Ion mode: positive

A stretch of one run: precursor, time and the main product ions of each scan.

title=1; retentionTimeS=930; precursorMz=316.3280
(88.078; 100)
(106.088; 59)
(316.328; 18)
(102.094; 16)
(70.068; 12)
(85.108; 12)
(298.315; 7)
(89.090; 5)
(86.110; 5)
(118.064; 5)
(236.110; 4)
(314.319; 3)
(116.911; 3)
(123.090; 3)
(71.073; 3)
(89.078; 3)
(187.125; 3)
(68.052; 3)
(95.089; 3)
(107.099; 3)
(159.108; 3)
(273.310; 3)
(274.095; 3)
(279.051; 3)
END

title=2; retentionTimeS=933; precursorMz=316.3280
(88.079; 100)
(106.090; 56)
(316.330; 19)
(70.069; 18)
(146.098; 9)
(298.313; 9)
(245.109; 7)
(103.957; 6)
(301.157; 6)
(137.102; 5)
(166.170; 5)
(179.162; 5)
(286.125; 5)
(87.111; 5)
(221.985; 5)
(97.103; 4)
(102.089; 4)
(176.077; 4)
(290.108; 4)
(301.143; 4)
END

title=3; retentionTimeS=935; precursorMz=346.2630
(346.262; 100)
(149.033; 46)
(162.041; 26)
(150.040; 10)
(109.016; 4)
(136.024; 3)
(163.045; 3)
(148.025; 2)
(176.056; 2)
(164.038; 1)
END

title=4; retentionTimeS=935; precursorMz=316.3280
(88.080; 100)
(316.328; 83)
(106.090; 73)
(70.066; 30)
(145.010; 19)
(107.097; 14)
(90.085; 11)
(89.083; 10)
(213.120; 10)
(226.259; 9)
(236.119; 8)
(99.050; 7)
(100.079; 7)
(298.297; 7)
(183.123; 6)
(183.178; 6)
(285.972; 6)
(246.079; 6)
(67.056; 6)
(71.084; 6)
(170.103; 6)
(85.105; 5)
(192.871; 5)
(254.279; 5)
(272.305; 5)
(117.913; 5)
(173.085; 5)
(201.048; 5)
END

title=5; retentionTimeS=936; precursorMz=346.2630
(346.262; 100)
(149.033; 48)
(162.041; 24)
(150.038; 11)
(109.013; 4)
(148.026; 3)
(136.025; 3)
(163.045; 2)
(176.056; 2)
(164.039; 1)
(117.062; 1)
END

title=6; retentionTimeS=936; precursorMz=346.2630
(346.262; 100)
(149.033; 43)
(162.041; 23)
(150.039; 11)
(109.013; 4)
(163.047; 3)
(148.026; 2)
(136.024; 2)
(176.060; 2)
(151.029; 2)
(117.060; 2)
(204.085; 1)
END

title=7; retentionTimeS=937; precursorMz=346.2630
(346.262; 100)
(149.033; 46)
(162.041; 24)
(150.039; 9)
(163.044; 4)
(148.025; 3)
(136.024; 2)
(109.013; 2)
(176.058; 2)
(164.040; 1)
(117.061; 1)
END

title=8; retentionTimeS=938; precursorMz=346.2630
(346.262; 100)
(149.033; 46)
(162.041; 24)
(150.038; 9)
(163.044; 4)
(148.024; 3)
(136.025; 3)
(117.060; 2)
(176.058; 2)
(109.014; 2)
(211.010; 1)
(164.040; 1)
END

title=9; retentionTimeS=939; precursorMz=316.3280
(106.089; 100)
(88.077; 87)
(316.324; 45)
(70.067; 35)
(298.317; 16)
(300.322; 12)
(95.089; 10)
(111.924; 9)
(85.105; 7)
(93.074; 7)
(193.871; 6)
(314.308; 6)
(91.060; 5)
(57.075; 5)
(272.308; 5)
(71.092; 5)
(258.031; 5)
(102.089; 5)
(179.026; 5)
(211.108; 5)
(298.334; 5)
(106.903; 5)
(117.918; 5)
(117.960; 5)
(279.158; 5)
END

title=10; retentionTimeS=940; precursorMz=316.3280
(88.079; 100)
(316.324; 53)
(106.088; 43)
(70.067; 37)
(298.320; 13)
(116.055; 9)
(102.095; 9)
(147.120; 7)
(107.099; 6)
(116.912; 5)
(213.120; 5)
(115.966; 5)
(85.102; 5)
(91.056; 5)
(135.095; 5)
(237.113; 5)
(238.122; 5)
(102.087; 4)
(107.088; 4)
(183.179; 4)
(104.074; 4)
(117.971; 4)
(299.190; 4)
(144.087; 4)
(172.992; 4)
(176.116; 4)
END

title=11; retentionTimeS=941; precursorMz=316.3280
(88.079; 100)
(106.089; 87)
(316.329; 71)
(121.069; 14)
(109.101; 11)
(298.311; 9)
(85.102; 8)
(190.124; 8)
(91.056; 7)
(116.068; 7)
(70.066; 5)
(87.999; 5)
(103.092; 5)
(71.072; 5)
(71.087; 5)
(122.937; 5)
(81.070; 5)
(102.095; 5)
(132.061; 5)
(278.152; 5)
END

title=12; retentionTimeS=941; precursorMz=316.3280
(106.090; 100)
(316.328; 94)
(88.079; 84)
(70.069; 19)
(254.289; 15)
(102.091; 12)
(107.090; 10)
(87.065; 10)
(298.313; 10)
(194.870; 9)
(249.107; 9)
(89.089; 7)
(220.108; 6)
(77.036; 6)
(71.092; 6)
(143.883; 6)
(298.334; 6)
(115.965; 5)
(71.086; 5)
(235.014; 5)
(57.070; 5)
(141.070; 5)
(269.199; 5)
(274.307; 5)
(299.327; 5)
END

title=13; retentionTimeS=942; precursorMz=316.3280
(106.088; 100)
(88.078; 99)
(102.098; 69)
(316.329; 59)
(298.318; 30)
(238.127; 26)
(85.102; 25)
(70.066; 21)
(81.077; 20)
(107.093; 17)
(71.091; 13)
(297.298; 9)
(129.073; 8)
(70.075; 8)
(299.308; 7)
(89.080; 6)
(57.070; 6)
(109.097; 6)
(159.078; 6)
(162.034; 6)
(166.150; 6)
(203.999; 6)
(239.755; 6)
(258.197; 6)
END

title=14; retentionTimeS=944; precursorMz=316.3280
(106.090; 100)
(88.078; 83)
(316.330; 56)
(70.069; 56)
(84.946; 15)
(80.053; 11)
(91.056; 9)
(116.916; 9)
(301.162; 8)
(156.147; 7)
(272.309; 6)
(107.090; 6)
(298.316; 6)
(124.965; 6)
(89.084; 6)
(213.118; 5)
(299.322; 5)
END

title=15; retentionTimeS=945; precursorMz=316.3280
(88.078; 100)
(316.332; 82)
(106.090; 68)
(70.070; 48)
(91.057; 30)
(298.319; 24)
(89.087; 11)
(107.074; 9)
(299.312; 9)
(212.104; 9)
(226.884; 8)
(161.905; 8)
(302.119; 7)
(95.094; 7)
(213.116; 7)
(67.055; 6)
(202.976; 6)
(261.118; 6)
(102.094; 5)
(169.993; 5)
(85.102; 5)
(124.093; 5)
(132.967; 5)
END

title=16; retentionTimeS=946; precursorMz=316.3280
(88.079; 100)
(106.090; 70)
(316.329; 57)
(102.095; 23)
(70.068; 21)
(124.966; 13)
(79.057; 8)
(272.295; 8)
(85.103; 6)
(89.084; 6)
(213.111; 6)
(132.990; 6)
(236.106; 6)
(282.326; 6)
(298.316; 6)
(91.054; 6)
(195.181; 5)
(210.104; 5)
(299.318; 5)
(71.087; 5)
(107.088; 5)
END

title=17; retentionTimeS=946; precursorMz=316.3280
(88.080; 100)
(70.069; 66)
(106.090; 58)
(316.328; 55)
(102.094; 18)
(298.369; 13)
(85.105; 11)
(298.321; 11)
(120.914; 8)
(183.001; 7)
(270.299; 6)
(71.072; 6)
(150.019; 6)
(259.120; 6)
(57.071; 6)
(58.070; 6)
(91.052; 5)
(108.070; 5)
(124.971; 5)
(237.113; 5)
(216.102; 5)
(86.066; 5)
(91.874; 5)
(272.299; 5)
(107.088; 5)
END

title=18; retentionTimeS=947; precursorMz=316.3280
(88.078; 100)
(106.089; 83)
(316.326; 47)
(102.097; 16)
(95.090; 15)
(244.274; 14)
(298.322; 11)
(86.104; 11)
(89.084; 11)
(238.100; 9)
(278.161; 8)
(299.317; 8)
(238.122; 7)
(144.986; 7)
(212.113; 7)
(175.977; 6)
(70.066; 6)
(91.059; 6)
(71.089; 6)
(187.090; 6)
(149.130; 6)
(199.137; 6)
(213.112; 6)
(282.327; 6)
(105.028; 5)
(107.089; 5)
(108.054; 5)
(211.104; 5)
END

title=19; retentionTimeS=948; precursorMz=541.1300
(541.130; 100)
(541.195; 1)
END

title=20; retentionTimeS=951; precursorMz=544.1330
(543.128; 100)
(544.128; 53)
(543.197; 1)
END

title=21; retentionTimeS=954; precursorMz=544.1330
(543.127; 100)
(544.127; 55)
END

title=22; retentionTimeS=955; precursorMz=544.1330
(543.128; 100)
(544.127; 54)
END

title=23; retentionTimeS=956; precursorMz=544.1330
(544.126; 100)
(428.509; 2)
END

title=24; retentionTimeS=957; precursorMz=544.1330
(544.127; 100)
(116.047; 1)
END

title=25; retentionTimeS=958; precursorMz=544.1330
(544.128; 100)
(281.058; 4)
(345.130; 3)
(380.957; 1)
(369.332; 1)
(528.539; 1)
(340.295; 1)
(363.250; 1)
(187.220; 1)
(325.673; 1)
(534.043; 1)
END

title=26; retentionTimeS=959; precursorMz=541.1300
(541.129; 100)
END

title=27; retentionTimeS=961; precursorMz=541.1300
(541.128; 100)
(147.059; 1)
END

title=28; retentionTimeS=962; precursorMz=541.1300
(541.128; 100)
(541.501; 1)
END

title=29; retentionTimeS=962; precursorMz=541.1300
(541.129; 100)
(147.074; 1)
(270.285; 1)
(408.112; 1)
END

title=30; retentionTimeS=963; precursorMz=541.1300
(541.130; 100)
(360.388; 1)
(524.481; 1)
(73.053; 1)
(328.965; 1)
(224.055; 1)
END

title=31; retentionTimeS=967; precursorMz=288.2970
(88.080; 100)
(106.089; 56)
(70.067; 49)
(288.293; 41)
(102.093; 15)
(85.106; 12)
(57.070; 11)
(270.293; 9)
(178.968; 8)
(222.948; 7)
(89.079; 7)
(243.242; 7)
(71.084; 7)
(192.099; 6)
(127.052; 5)
(269.288; 5)
(178.997; 4)
(70.002; 4)
(190.163; 4)
(151.127; 4)
(107.083; 4)
(205.032; 4)
(251.051; 4)
(148.096; 3)
(249.003; 3)
(72.067; 3)
(107.090; 3)
(203.000; 3)
(212.235; 3)
(58.075; 3)
(90.083; 3)
(167.869; 3)
(205.019; 3)
(225.011; 3)
(80.114; 3)
(107.096; 3)
END

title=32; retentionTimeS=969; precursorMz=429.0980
(147.071; 100)
(73.050; 63)
(149.049; 37)
(324.992; 32)
(341.025; 29)
(207.034; 24)
(148.074; 20)
(325.986; 17)
(95.093; 16)
(97.105; 14)
(73.043; 13)
(74.054; 12)
(191.009; 12)
(150.042; 12)
(149.070; 11)
(109.101; 10)
(207.051; 9)
(209.032; 9)
(126.112; 8)
(208.025; 8)
(342.010; 7)
(401.216; 7)
(307.101; 6)
(294.314; 6)
(149.144; 5)
(79.061; 5)
(149.133; 5)
(216.071; 5)
(137.142; 5)
(387.970; 5)
(133.019; 5)
(133.109; 5)
(327.001; 5)
(339.053; 5)
(91.058; 4)
(137.061; 4)
END

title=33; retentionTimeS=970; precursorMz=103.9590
(92.052; 100)
(93.058; 84)
(67.055; 63)
(78.037; 44)
(66.052; 41)
(65.045; 36)
(91.053; 22)
END

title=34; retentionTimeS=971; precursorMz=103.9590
(65.039; 100)
(77.043; 91)
(93.054; 89)
(90.042; 86)
(92.054; 83)
(89.038; 71)
(79.059; 66)
(93.065; 63)
(65.047; 51)
END

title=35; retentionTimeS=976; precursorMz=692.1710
(692.167; 100)
(690.178; 2)
(108.085; 1)
END

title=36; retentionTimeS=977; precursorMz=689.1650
(689.167; 100)
(648.361; 1)
(632.329; 1)
END

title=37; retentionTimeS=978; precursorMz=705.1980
(705.199; 100)
END

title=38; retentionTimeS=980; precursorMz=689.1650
(689.167; 100)
(632.336; 2)
(648.369; 1)
(616.291; 1)
(633.338; 1)
END

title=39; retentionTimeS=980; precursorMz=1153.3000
(1153.294; 100)
(1151.296; 12)
END

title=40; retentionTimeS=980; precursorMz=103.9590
(92.052; 100)
(65.039; 40)
(77.037; 27)
(77.044; 25)
(79.063; 23)
(65.045; 22)
(93.057; 20)
(89.049; 19)
END
